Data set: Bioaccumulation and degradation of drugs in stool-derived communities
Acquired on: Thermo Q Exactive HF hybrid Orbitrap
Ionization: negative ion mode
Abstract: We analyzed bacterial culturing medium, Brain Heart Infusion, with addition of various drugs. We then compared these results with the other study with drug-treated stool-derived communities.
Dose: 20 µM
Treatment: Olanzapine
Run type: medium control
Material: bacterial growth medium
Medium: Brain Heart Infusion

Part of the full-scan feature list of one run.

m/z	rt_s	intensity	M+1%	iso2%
202.997	162	4.8e5	-	-
495.258	162	3.7e5	-	-
574.273	162	2.6e5	-	-
207.051	162	2.0e5	-	-
129.936	162	1.5e5	-	-
484.242	162	1.5e6	19	-
226.039	162	1.4e6	-	-
315.168	162	1.2e6	-	-
72.008	162	9.7e5	-	-
267.099	162	8.4e5	-	-
298.114	162	8.4e5	-	-
259.091	162	7.4e5	-	-
476.152	162	5.2e5	-	-
375.189	162	4.1e5	-	-
396.054	162	3.6e5	-	-
210.991	162	3.3e5	-	-
276.102	162	3.1e5	-	-
201.099	162	3.0e5	-	-
216.051	162	2.9e5	-	-
458.226	162	2.4e5	-	-
246.111	162	2.2e5	-	-
204.051	162	2.1e5	-	-
389.204	162	2.1e5	-	-
413.204	162	2.0e5	-	-
276.072	162	1.6e5	-	-
309.109	162	1.3e6	-	-
256.130	162	1.2e6	-	-
171.077	162	1.1e6	-	-
628.311	162	1.0e6	42	-
753.380	162	9.3e5	44	-
331.162	162	6.6e5	-	-
186.038	162	6.4e5	-	-
140.966	162	4.9e5	-	-
317.136	162	4.6e5	-	-
119.047	162	3.8e5	-	-
313.152	162	3.6e5	-	-
663.301	162	3.5e5	-	-
201.124	162	3.4e5	-	-
459.210	162	3.2e5	-	-
61.279	162	3.2e5	-	-
258.979	162	3.0e5	-	-
61.278	162	2.9e5	-	-
191.040	162	2.8e5	-	-
232.931	162	2.4e5	-	-
275.125	162	2.4e5	-	-
233.155	162	1.7e5	-	-
98.938	162	1.3e5	-	-
295.094	163	1.1e6	-	-
182.057	163	7.8e5	-	-
379.172	163	5.7e5	-	-
294.110	163	4.3e5	-	-
266.078	163	3.2e5	-	-
385.257	163	3.0e5	-	-
359.194	163	2.7e5	-	-
335.146	163	2.7e5	-	-
372.105	163	2.4e5	-	-
380.146	163	2.3e5	-	-
185.006	163	2.3e5	-	-
115.087	163	2.2e5	-	-
604.285	163	1.8e5	-	-
204.088	163	1.3e5	-	-
369.043	163	1.4e6	-	-
811.422	163	9.4e5	47	-
87.008	163	8.5e5	-	-
288.120	163	8.3e5	-	-
385.137	163	6.9e5	-	-
607.214	163	6.4e5	-	-
660.312	163	3.9e5	-	-
349.162	163	3.7e5	-	-
366.131	163	3.5e5	-	-
420.199	163	2.3e5	-	-
357.178	163	2.2e5	-	-
303.029	163	1.9e5	-	-
383.167	163	1.8e5	-	-
112.964	163	1.5e5	-	-
238.002	163	1.4e5	-	-
477.156	163	1.4e5	-	-
408.140	163	1.3e5	-	-
489.203	164	1.1e6	28	-
163.024	164	6.3e5	-	-
569.294	164	5.3e5	-	-
456.210	164	3.9e5	-	-
263.107	164	3.4e5	-	-
866.391	164	3.3e5	-	-
321.049	164	2.3e5	-	-
142.050	164	1.8e5	-	-
494.200	164	1.8e5	-	-
316.171	164	1.7e5	-	-
557.222	164	1.6e5	-	-
165.001	164	1.3e5	-	-
543.279	164	1.0e6	28	-
422.178	164	7.2e5	-	-
336.121	164	4.1e5	-	-
188.056	164	3.5e5	-	-
241.130	164	3.3e5	-	-
160.061	164	3.3e5	-	-
478.191	164	3.1e5	-	-
514.252	164	3.1e5	-	-
330.094	164	3.1e5	-	-
426.065	164	2.2e5	-	-
